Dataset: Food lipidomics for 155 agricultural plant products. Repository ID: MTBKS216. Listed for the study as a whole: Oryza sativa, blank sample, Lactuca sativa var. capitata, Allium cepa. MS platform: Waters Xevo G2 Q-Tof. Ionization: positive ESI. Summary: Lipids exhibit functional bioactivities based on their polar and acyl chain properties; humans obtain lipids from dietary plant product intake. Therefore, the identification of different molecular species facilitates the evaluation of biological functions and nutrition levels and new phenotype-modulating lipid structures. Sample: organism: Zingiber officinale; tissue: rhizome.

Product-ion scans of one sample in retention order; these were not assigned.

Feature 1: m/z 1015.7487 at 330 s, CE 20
MZ:
163.1473,215.1797,216.1833,406.2135,407.2176,575.5023,576.5045,577.5150,766.5316,980.7103,981.7129,982.7175
abundance:
3,28,3,34,6,69,25,5,3,100,68,24

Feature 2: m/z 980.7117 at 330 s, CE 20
MZ:
163.1483,215.1796,216.1882,282.0916,308.2359,406.2144,407.2185,408.2280,570.4798,573.4927,575.5002,576.5081,577.5073,980.7114
abundance:
5,12,2,3,3,51,12,3,2,2,67,26,4,100

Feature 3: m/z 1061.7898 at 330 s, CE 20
MZ:
215.1800,326.2469,327.2538,406.2149,575.5049,576.5084,577.5132,767.5277,804.5822,980.7105,981.7191,982.7263,998.7292,999.7228
abundance:
5,37,6,15,100,40,6,3,5,63,40,10,10,5

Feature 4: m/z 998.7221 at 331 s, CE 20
MZ:
215.1814,313.2807,326.2449,406.2134,407.2156,407.2305,573.5063,575.5068,576.5079,577.5115,980.7094,981.7165,982.7213,998.7357
abundance:
14,3,18,33,7,3,3,100,39,9,79,52,16,4

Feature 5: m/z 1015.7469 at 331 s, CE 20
MZ:
163.1475,215.1799,216.1891,406.2148,407.2176,570.4601,575.5015,576.5068,577.5093,980.7119,981.7139,982.7155,1015.7421
abundance:
3,22,2,30,7,3,69,29,4,100,71,26,4

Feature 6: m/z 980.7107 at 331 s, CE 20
MZ:
163.1471,215.1798,239.2420,282.0899,406.2147,407.2126,407.2308,408.2294,570.4637,573.4895,575.5002,576.5075,577.5152,980.7140
abundance:
6,12,3,3,50,7,4,2,2,2,65,26,6,100

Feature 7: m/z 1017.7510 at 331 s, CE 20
MZ:
163.1471,215.1811,216.1821,406.2130,407.2179,575.5046,576.5045,577.5056,766.5326,980.7109,981.7156,982.7169,983.7189
abundance:
3,25,6,28,13,56,43,10,3,63,100,44,13

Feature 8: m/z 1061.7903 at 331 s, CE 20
MZ:
215.1771,326.2491,327.2502,406.2150,407.2251,575.5016,576.5059,577.5160,767.5435,980.7125,981.7184,982.7183,998.7366,999.7256
abundance:
5,31,6,14,3,100,39,7,2,55,33,11,8,7

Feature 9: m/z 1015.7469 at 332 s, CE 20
MZ:
215.1807,216.1848,406.2133,407.2188,575.5021,576.5041,577.5095,980.7112,981.7136,982.7202
abundance:
26,4,29,9,69,29,4,100,72,25

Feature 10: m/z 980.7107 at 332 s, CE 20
MZ:
163.1485,215.1827,282.0895,308.2387,406.1701,406.2141,407.2110,407.2313,408.2107,570.4838,575.5002,576.5061,577.4939,980.7067
abundance:
4,12,4,3,4,55,8,3,2,3,80,21,4,100

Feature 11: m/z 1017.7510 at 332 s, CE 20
MZ:
215.1779,216.1813,406.2135,407.2199,408.2151,575.5007,576.5027,577.5121,980.7152,981.7153,982.7245,983.7255,984.7376
abundance:
24,7,29,9,4,57,49,12,51,100,49,16,2

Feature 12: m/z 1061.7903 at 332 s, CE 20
MZ:
215.1808,326.2494,327.2479,406.2127,575.5030,576.5089,577.5134,766.5233,980.6505,980.7131,981.7131,982.7110,998.7259,999.7191
abundance:
7,26,8,12,100,50,6,4,8,51,35,6,16,6

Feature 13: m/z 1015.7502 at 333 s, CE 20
MZ:
163.1495,215.1796,216.1821,406.2141,407.1905,407.2193,575.5037,576.5059,577.4988,577.5267,766.5048,980.7089,981.7131,982.7186
abundance:
4,25,4,33,2,7,75,28,4,3,3,100,74,32

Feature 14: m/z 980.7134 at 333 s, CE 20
MZ:
163.1498,215.1741,215.1875,265.0092,282.0895,406.2141,407.2065,407.2252,408.2289,546.4467,575.5022,576.5096,577.5077,980.7108
abundance:
5,6,3,5,3,49,5,9,6,3,86,26,4,100

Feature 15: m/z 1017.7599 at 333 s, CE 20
MZ:
163.1464,215.1784,216.1855,406.2139,407.2188,575.5048,576.5066,577.4901,577.5179,980.7093,981.7148,982.7239,983.7243,984.7280
abundance:
5,24,5,31,9,65,46,7,13,53,100,65,27,4

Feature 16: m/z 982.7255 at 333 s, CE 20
MZ:
215.1824,239.2365,356.2902,406.1340,406.1794,406.2085,407.1963,407.2210,408.2314,575.5000,576.5042,577.5141,980.7103,982.7261
abundance:
9,2,3,4,3,45,3,12,7,100,48,12,27,73

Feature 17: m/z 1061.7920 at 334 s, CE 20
MZ:
233.1905,279.2299,326.2458,327.2600,406.2122,575.5014,576.5092,577.5040,980.7104,981.7156,982.7197,998.6946,998.7428,999.7292
abundance:
6,5,29,3,13,100,38,4,56,34,9,5,6,6

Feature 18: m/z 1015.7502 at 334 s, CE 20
MZ:
215.1777,216.1833,406.2153,407.2152,408.2169,575.5010,576.5075,577.5067,766.5373,980.7086,981.7109,982.7195,983.7317
abundance:
24,4,33,4,3,75,26,4,3,100,65,43,4

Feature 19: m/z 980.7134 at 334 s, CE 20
MZ:
163.1463,215.1811,239.2388,406.2142,407.2148,407.2376,408.2363,548.4632,572.4964,573.4728,575.5018,576.5054,577.5143,980.7142
abundance:
6,10,3,35,9,4,5,3,3,6,100,25,3,80

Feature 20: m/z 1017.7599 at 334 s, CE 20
MZ:
215.1817,216.1883,406.2139,407.2147,408.2211,575.5010,576.5084,577.5164,980.7126,981.7110,982.7224,983.7291,984.7214,984.7625
abundance:
23,10,23,8,7,98,53,12,52,100,76,36,12,4

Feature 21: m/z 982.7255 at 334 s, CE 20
MZ:
215.1787,240.2498,310.2538,406.2125,407.2247,408.2152,408.2371,572.4871,573.4934,575.5025,576.5075,577.5026,980.7121,982.7212
abundance:
4,2,3,15,6,7,7,3,2,100,44,6,21,84

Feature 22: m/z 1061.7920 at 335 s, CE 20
MZ:
233.1881,326.2468,327.2559,406.2200,575.5042,576.5051,577.5179,767.5366,980.6475,980.7158,981.7162,982.7313,998.7167,999.7075
abundance:
5,29,6,9,100,37,6,5,13,38,37,5,8,6

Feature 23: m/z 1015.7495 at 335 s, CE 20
MZ:
163.1494,215.1803,216.1865,406.2152,407.2196,408.2166,573.4867,575.5041,576.5084,577.5105,980.7140,981.7111,982.7251,983.7087
abundance:
4,18,4,27,9,3,3,100,26,6,94,71,80,7

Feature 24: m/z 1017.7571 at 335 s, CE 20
MZ:
215.1816,216.1852,406.2075,406.2209,407.2229,408.2144,575.5056,576.5084,577.5125,980.7111,981.7151,982.7256,983.7305,984.7368
abundance:
15,5,8,20,5,13,94,56,10,46,65,100,60,18

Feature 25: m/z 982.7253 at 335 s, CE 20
MZ:
163.1451,215.1804,217.1942,406.2158,407.2153,408.2294,572.4877,573.4935,575.5057,576.5037,577.5085,980.6686,980.7147,982.7249
abundance:
3,4,4,11,7,10,5,3,100,49,9,3,9,97

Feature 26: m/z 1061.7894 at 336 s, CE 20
MZ:
326.2397,326.2563,327.2495,406.2191,575.4991,575.5184,576.4825,576.5165,980.7144,981.7228,982.6956,982.7455,998.7307,999.7075
abundance:
25,11,9,8,100,49,21,26,36,33,7,11,22,6

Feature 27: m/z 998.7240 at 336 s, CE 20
MZ:
326.2531,406.2113,406.2238,407.2175,575.5024,575.7827,576.5001,577.4937,577.5139,819.5757,980.7065,981.7045,982.2463,982.7236
abundance:
11,13,6,5,100,4,47,7,7,5,47,28,8,21

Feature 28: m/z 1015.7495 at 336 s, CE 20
MZ:
163.1492,215.1808,406.2193,407.2210,408.2279,575.5057,576.4974,576.5186,577.5002,577.5281,980.7127,981.7133,982.7242,983.7805
abundance:
3,20,22,4,3,100,18,11,3,4,94,66,88,5

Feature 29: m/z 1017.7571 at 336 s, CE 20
MZ:
215.1798,406.2080,406.2249,407.2277,408.2268,575.5026,576.5075,577.5069,980.7066,980.7535,981.7112,982.7270,983.7340,984.7432
abundance:
10,9,5,4,8,81,46,8,16,7,45,100,54,11

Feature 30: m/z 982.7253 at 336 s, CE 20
MZ:
239.2446,310.2538,406.2030,406.2200,408.2280,408.2468,572.4886,573.4926,574.4931,575.5067,576.5065,577.5140,980.7148,982.7257
abundance:
3,3,3,4,10,3,6,4,3,100,37,9,9,70

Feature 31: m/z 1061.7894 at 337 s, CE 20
MZ:
326.2332,326.2498,410.8759,575.5040,576.4828,576.5164,719.4983,980.7079,981.6823,981.7262,982.7149,998.7211,999.7419,1059.7990
abundance:
4,13,5,100,15,12,10,28,12,7,4,8,8,5

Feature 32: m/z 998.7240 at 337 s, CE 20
MZ:
215.1800,313.2632,326.2434,406.2130,407.2125,548.4775,575.5032,576.5070,577.4951,577.5191,980.7006,981.7176,982.7109,982.7618
abundance:
12,6,9,30,6,6,100,50,9,14,39,16,13,10

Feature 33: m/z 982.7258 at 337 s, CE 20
MZ:
310.2518,406.2119,407.2178,408.2197,408.2399,411.9478,572.4814,573.4842,574.4766,575.5037,576.5098,577.5134,980.7350,982.7253
abundance:
4,8,4,5,7,3,5,7,4,100,43,9,4,77

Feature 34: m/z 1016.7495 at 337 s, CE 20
MZ:
215.1810,406.2115,407.2036,408.2343,572.4857,575.5056,576.5094,577.5079,577.5327,980.7129,981.7180,982.2582,982.7258,983.7322
abundance:
14,16,3,4,3,100,31,4,3,57,29,3,93,55

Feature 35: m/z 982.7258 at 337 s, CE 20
MZ:
123.1211,215.1852,239.2345,406.2151,408.2320,573.4915,574.4705,574.5023,575.5051,576.5099,577.5076,766.5006,980.7383,982.7271
abundance:
3,3,3,7,15,10,4,5,100,42,7,3,4,63

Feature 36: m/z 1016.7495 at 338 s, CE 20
MZ:
215.1778,215.1901,216.1828,406.2082,406.2264,407.2177,408.2329,575.5030,576.5106,766.5482,980.7162,981.7144,982.7262,983.7308
abundance:
13,4,2,11,4,3,5,100,37,3,33,28,84,41

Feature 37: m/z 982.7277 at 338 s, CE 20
MZ:
217.2010,310.2568,406.2142,407.2182,408.2280,572.4802,573.4683,573.4957,574.4913,575.5044,576.5083,577.5182,980.7040,982.7287
abundance:
3,4,7,5,10,3,5,5,5,100,40,6,12,67

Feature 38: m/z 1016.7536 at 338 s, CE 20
MZ:
215.1809,326.2477,406.2130,407.2115,408.2376,575.4452,575.5061,576.5065,577.5045,980.7084,981.6649,981.7153,982.7236,983.7330
abundance:
13,5,14,5,3,3,100,34,6,41,4,27,86,40

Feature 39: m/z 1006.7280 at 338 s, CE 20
MZ:
177.1557,217.1919,218.1938,263.2350,356.2932,368.2919,383.4202,406.2045,572.4896,599.5015,600.5086,601.5115,790.5579,1006.7315
abundance:
4,3,3,3,4,3,2,11,4,100,41,8,2,15

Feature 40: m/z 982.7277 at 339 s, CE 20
MZ:
215.1778,217.1958,337.2712,406.2115,407.2133,408.2311,572.4788,573.4897,574.4760,574.5009,575.4994,576.5059,980.7050,982.7289
abundance:
2,5,3,3,3,8,5,8,2,4,100,37,3,72

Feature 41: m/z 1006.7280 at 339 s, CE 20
MZ:
191.1838,217.1967,356.2974,406.2045,408.2317,572.4802,573.4867,599.5041,600.5068,601.5092,790.4912,790.5259,791.5264,1006.7393
abundance:
2,9,4,3,4,3,3,100,41,18,4,2,7,8

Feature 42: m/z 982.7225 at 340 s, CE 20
MZ:
217.1942,239.2379,263.2420,406.2085,406.2252,408.2301,573.4699,573.4916,574.4896,575.5047,576.5017,577.5045,980.7068,982.7103
abundance:
10,3,3,4,3,7,5,12,11,100,51,9,4,45

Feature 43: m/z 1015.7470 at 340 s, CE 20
MZ:
215.1751,215.1872,326.2388,406.2072,416.4195,575.5051,576.5080,577.4944,577.5230,980.7172,981.7144,982.7211,983.7468
abundance:
4,3,5,11,3,100,36,4,3,26,19,36,3

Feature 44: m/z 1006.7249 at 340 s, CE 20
MZ:
217.1976,263.2332,264.1936,337.2679,337.2800,356.2881,406.2037,599.5053,600.4626,600.5045,601.4886,601.5189,790.5485,1006.7291
abundance:
6,2,2,3,5,2,3,100,8,44,5,13,3,20

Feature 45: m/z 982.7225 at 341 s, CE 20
MZ:
126.1002,217.1983,239.2322,310.2536,406.2086,408.2223,410.2466,462.2554,573.4954,574.4918,575.5010,576.4822,576.5079,577.5103
abundance:
3,4,3,3,5,8,3,3,10,3,100,8,27,10

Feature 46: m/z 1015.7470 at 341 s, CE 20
MZ:
215.1816,326.2475,406.1968,406.2138,575.4994,576.5014,577.5081,980.7062,981.6768,981.7257,982.7260,983.7325,998.6898
abundance:
4,12,2,8,100,33,6,21,4,9,25,3,2

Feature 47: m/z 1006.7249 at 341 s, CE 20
MZ:
191.1833,217.1920,217.2076,271.0952,356.2959,572.4929,573.4750,599.5041,600.5043,601.5063,601.5346,790.5501,791.5511,1006.7243
abundance:
2,10,4,2,8,8,3,100,73,7,8,4,6,23

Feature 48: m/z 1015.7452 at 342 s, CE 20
MZ:
215.1813,326.2452,406.2083,575.5022,576.5038,577.4909,577.5144,582.5675,588.4722,792.5612,980.6730,980.7178,981.7152,982.7225
abundance:
3,13,8,100,40,3,5,5,2,3,7,11,11,14

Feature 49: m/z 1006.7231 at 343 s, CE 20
MZ:
217.1956,245.2270,356.2806,356.2980,572.4772,599.5031,600.5007,601.5132,790.5302,1004.7028,1006.7230
abundance:
3,6,3,4,5,100,36,13,3,3,13

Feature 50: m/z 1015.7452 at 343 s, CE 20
MZ:
245.0808,326.2478,378.2027,406.2137,575.4981,575.5205,576.5092,577.5179,980.7041,981.7031,981.7387,982.7192,982.7590,999.7253
abundance:
3,16,3,14,100,36,56,11,29,13,5,26,6,3

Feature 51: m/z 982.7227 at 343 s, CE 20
MZ:
135.1094,217.1942,283.0910,356.2941,406.2080,407.2134,410.2483,573.4987,575.5041,576.4898,576.5076,577.5073,980.7291,982.7242
abundance:
5,8,4,5,10,5,13,6,100,13,35,22,8,33

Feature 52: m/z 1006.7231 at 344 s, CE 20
MZ:
217.1926,217.2034,356.2950,357.2877,408.2318,572.4734,599.4331,599.5038,600.4872,600.5194,601.4996,601.5226,790.5106,1006.7086
abundance:
4,6,8,2,3,2,3,100,22,23,11,9,5,17

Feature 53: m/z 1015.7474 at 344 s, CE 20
MZ:
326.2466,406.2094,406.2344,575.5019,576.4863,576.5116,577.4973,577.5267,585.0248,980.7091,981.7108,981.7412,982.6985,982.7305
abundance:
8,10,4,100,13,15,6,6,4,18,13,4,12,12

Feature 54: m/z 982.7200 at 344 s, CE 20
MZ:
217.1940,356.2975,357.3067,406.2204,406.2816,408.2307,410.2600,573.5006,575.5021,576.5099,577.5144,577.5400,766.5455,982.7151
abundance:
5,3,3,12,3,3,3,4,100,39,10,4,4,18

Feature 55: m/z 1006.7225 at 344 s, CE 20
MZ:
217.1947,232.1456,356.2839,575.4887,599.5038,599.6262,600.5073,600.5537,601.5008,601.5308,603.5101,790.5516,791.5500,817.5908
abundance:
9,5,15,3,100,4,38,3,6,5,3,4,6,3

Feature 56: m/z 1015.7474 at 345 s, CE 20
MZ:
215.1728,326.2446,326.2579,327.2540,406.2020,575.5021,576.5076,577.4886,577.5226,793.5789,980.6515,980.7281,981.7078,982.7253
abundance:
6,7,3,3,4,100,46,2,11,3,6,21,18,28

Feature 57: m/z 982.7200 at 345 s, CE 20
MZ:
217.1847,217.1947,332.2911,356.2817,406.1933,407.2146,410.2276,573.4877,575.5026,576.5011,577.5148,578.5042,766.5480,982.7314
abundance:
6,3,5,5,4,5,3,9,100,39,15,3,6,19

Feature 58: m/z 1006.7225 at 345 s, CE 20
MZ:
135.1150,217.1907,356.2883,575.5138,576.5001,577.5201,599.5001,600.5038,601.5145,603.5355,792.5583,854.7419,987.5081,1006.7228
abundance:
8,11,5,6,5,6,100,42,26,5,4,10,9,21

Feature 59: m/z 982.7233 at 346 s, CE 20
MZ:
217.1938,313.2584,406.2092,406.2281,573.4842,574.4941,575.5046,576.4900,576.5119,577.4943,577.5167,766.5356,980.7125,982.7253
abundance:
15,4,6,3,7,4,100,15,48,5,9,4,3,24

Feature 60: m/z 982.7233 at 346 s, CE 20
MZ:
217.1943,406.2071,406.2252,407.2086,572.4822,573.4857,574.5063,575.5003,576.5040,577.5076,577.5363,766.5390,980.7276,982.7145
abundance:
15,6,6,4,4,10,5,100,40,15,3,6,3,23

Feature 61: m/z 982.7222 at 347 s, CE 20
MZ:
217.1855,217.1973,356.2854,406.2110,407.2233,573.4866,574.4853,574.5164,575.5004,576.5051,577.5074,578.5206,766.5317,982.7175
abundance:
3,3,4,11,4,13,10,3,100,39,12,5,3,16

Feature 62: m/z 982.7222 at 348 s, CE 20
MZ:
215.1815,217.1960,406.2076,406.2254,573.4700,573.5026,574.4935,575.5001,576.5018,577.5066,578.5092,766.5544,963.8723,982.7126
abundance:
5,8,7,4,6,7,7,100,40,18,5,4,4,22

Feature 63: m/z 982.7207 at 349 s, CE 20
MZ:
217.1963,239.2417,356.2885,406.2017,407.2157,573.4819,574.4648,574.4966,575.5007,576.5046,577.5105,766.5519,980.6875,982.7225
abundance:
5,3,6,7,4,8,4,6,100,38,13,3,2,28

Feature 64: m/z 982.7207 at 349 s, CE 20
MZ:
217.1928,218.1959,242.0625,306.2630,356.2882,406.2151,407.2009,573.4753,575.4998,576.5131,577.5119,577.5394,578.5184,982.7247
abundance:
9,6,4,2,4,13,2,3,100,33,15,3,4,22

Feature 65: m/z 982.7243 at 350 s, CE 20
MZ:
217.1978,313.2549,406.2086,408.2284,573.4857,574.4781,575.5011,576.5041,577.5170,766.5057,982.7229
abundance:
7,2,5,2,7,3,100,46,11,4,15

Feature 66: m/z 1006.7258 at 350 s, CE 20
MZ:
217.1910,217.2014,308.2362,337.2787,356.2926,406.2124,599.5009,600.4729,600.5121,601.5048,601.5268,790.5289,790.5548,791.4918
abundance:
6,4,3,3,4,3,100,10,34,9,3,7,6,4

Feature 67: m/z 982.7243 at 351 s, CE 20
MZ:
217.1863,217.1973,239.2302,337.2751,356.2896,406.2123,572.4894,575.5035,576.4800,576.5077,577.5095,766.5349,980.7253,982.7268
abundance:
3,10,4,4,9,5,3,100,13,43,19,3,3,13

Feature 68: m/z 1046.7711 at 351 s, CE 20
MZ:
263.1786,337.2730,337.2873,338.2804,425.3897,425.4097,426.4086,472.2709,474.9980,687.6237,687.6454,688.6252,705.6255,1010.7282
abundance:
28,100,26,20,96,82,16,13,15,99,39,74,16,27

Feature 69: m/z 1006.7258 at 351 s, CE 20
MZ:
123.1181,135.1200,217.1902,337.2740,356.3012,357.2894,406.2166,430.2136,599.5019,600.5021,601.5140,603.5076,790.5291,1006.7198
abundance:
2,2,6,4,5,4,4,9,100,33,13,3,9,2

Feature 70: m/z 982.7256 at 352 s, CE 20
MZ:
165.1630,217.1953,356.2917,406.2075,572.5066,573.4811,575.4995,576.5041,577.4852,577.5189,980.6728,982.7157
abundance:
4,7,6,4,2,2,100,45,3,9,5,13

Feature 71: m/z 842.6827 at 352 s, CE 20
MZ:
135.1207,135.9936,184.0731,243.2034,244.2076,259.2356,299.2720,383.3546,383.3737,384.3514,384.3718,385.3613,389.2745,663.6650
abundance:
10,18,100,13,7,12,13,87,100,56,64,8,16,8

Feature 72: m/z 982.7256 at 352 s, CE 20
MZ:
217.1944,356.2900,357.3042,406.2186,572.4749,573.4813,574.4868,575.5015,576.5049,577.5125,982.7373
abundance:
11,5,3,3,4,2,2,100,42,10,7

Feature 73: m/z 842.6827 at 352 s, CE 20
MZ:
146.1062,161.1310,175.1542,184.0722,191.1837,243.2188,287.2781,360.2685,371.2601,383.3620,384.3330,384.3690,385.3698,426.2740
abundance:
8,6,6,40,5,5,12,5,5,100,5,7,6,5

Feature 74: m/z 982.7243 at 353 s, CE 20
MZ:
217.1935,356.2966,407.9119,573.4883,575.4993,576.5053,577.5150,766.5135,982.7181
abundance:
8,3,2,3,100,46,8,4,15

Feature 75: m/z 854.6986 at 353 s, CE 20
MZ:
184.0647,262.2498,263.2497,263.2610,397.3811,656.6315,657.6281,674.6353,675.6336,675.6613,676.6547,694.6682,836.7026,837.6981
abundance:
7,100,7,9,16,34,18,29,11,12,7,10,47,22

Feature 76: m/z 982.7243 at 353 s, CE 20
MZ:
123.1200,191.1815,217.1956,263.2301,356.2981,548.4788,572.4835,575.5006,576.5038,577.4994,577.5248,767.5162,982.7284
abundance:
2,3,8,3,3,2,2,100,43,3,6,2,15

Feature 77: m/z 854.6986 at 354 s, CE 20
MZ:
262.2528,263.2575,395.3705,397.3838,656.6306,657.6082,657.6418,658.6525,674.6453,675.6485,676.6559,836.6952,837.6959,837.7431
abundance:
100,17,4,34,38,6,16,10,38,15,9,33,32,5

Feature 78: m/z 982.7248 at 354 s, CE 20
MZ:
217.1948,356.2904,572.4772,575.5046,576.5056,577.5161,982.7290
abundance:
9,3,4,100,39,11,20

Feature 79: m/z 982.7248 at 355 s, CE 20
MZ:
191.1794,217.1963,217.2043,337.2683,356.3005,408.2284,572.4737,573.4899,575.5018,576.5051,577.5078,766.5395,767.5329,982.7256
abundance:
2,6,2,2,5,2,3,2,100,48,10,2,2,18

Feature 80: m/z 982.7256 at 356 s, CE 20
MZ:
217.1937,356.2928,572.4724,573.4844,575.5037,576.5041,577.5135,766.5236,980.7119,982.7341
abundance:
6,3,3,3,100,44,9,6,2,14

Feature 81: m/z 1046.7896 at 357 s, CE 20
MZ:
123.1170,239.2373,335.2590,337.2791,338.2860,397.2642,403.2456,415.2664,603.5322,604.5568,1009.7347,1010.7469,1011.7241,1046.7964
abundance:
9,28,10,11,15,9,10,100,13,10,17,16,13,24

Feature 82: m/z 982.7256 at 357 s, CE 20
MZ:
145.0958,217.1944,218.1946,356.2907,572.4658,573.4846,575.5025,576.5041,577.5134,982.7286
abundance:
3,13,2,5,3,3,100,36,10,16

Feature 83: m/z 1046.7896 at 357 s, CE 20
MZ:
239.2392,313.2820,335.2582,357.2574,415.2678,415.2854,416.2752,437.2505,604.5386,605.5399,616.5049,1009.7202,1010.7557,1046.7909
abundance:
25,7,16,7,100,28,21,11,14,9,9,27,26,16

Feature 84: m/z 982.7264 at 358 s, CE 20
MZ:
217.1942,263.2297,306.2812,337.2714,356.2923,408.2390,572.4679,573.4806,575.5044,576.5091,577.5089,766.5367,982.7238
abundance:
7,3,3,2,5,2,4,2,100,41,8,2,13

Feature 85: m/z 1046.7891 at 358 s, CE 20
MZ:
239.2310,239.2447,313.2682,335.2618,337.2698,337.2793,415.2668,416.2788,437.2582,575.5026,603.5197,1009.7644,1010.7426,1046.7850
abundance:
27,43,22,22,31,61,100,22,29,25,25,48,49,37

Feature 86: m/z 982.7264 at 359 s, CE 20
MZ:
123.1137,217.1971,356.2804,406.2164,408.2337,572.4913,573.4988,575.5013,575.8683,576.5069,577.5036,577.5329,982.7280
abundance:
3,6,6,3,3,4,2,100,2,36,10,3,11

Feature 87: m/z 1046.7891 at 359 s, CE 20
MZ:
239.2375,264.1992,313.2704,323.2602,337.2577,337.2763,407.2145,415.2542,415.2731,604.5331,606.5531,1009.7538,1010.7484,1011.7502
abundance:
32,34,25,25,20,48,17,37,90,22,21,42,100,19

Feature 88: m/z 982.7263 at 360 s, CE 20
MZ:
109.1020,217.1948,239.2356,284.1027,356.2963,572.4695,573.4882,575.4764,575.5026,576.5071,577.5087,766.5316,980.6652,982.7271
abundance:
2,11,5,4,5,3,5,26,100,60,13,3,3,17

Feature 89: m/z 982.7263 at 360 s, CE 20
MZ:
217.1941,337.2688,356.2961,406.2220,572.4782,575.5023,576.5045,577.5143,766.5488,982.7222
abundance:
8,2,3,4,3,100,47,7,4,9

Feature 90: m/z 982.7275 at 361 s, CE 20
MZ:
217.1958,356.2899,564.1171,572.4924,575.5031,576.5015,577.5145,577.7090
abundance:
7,5,2,2,100,35,9,2

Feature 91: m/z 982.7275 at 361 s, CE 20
MZ:
217.1927,217.2061,218.1955,239.2302,332.3031,356.2939,572.4794,573.4710,575.5026,576.5061,577.5057
abundance:
14,3,3,3,2,4,4,2,100,47,8
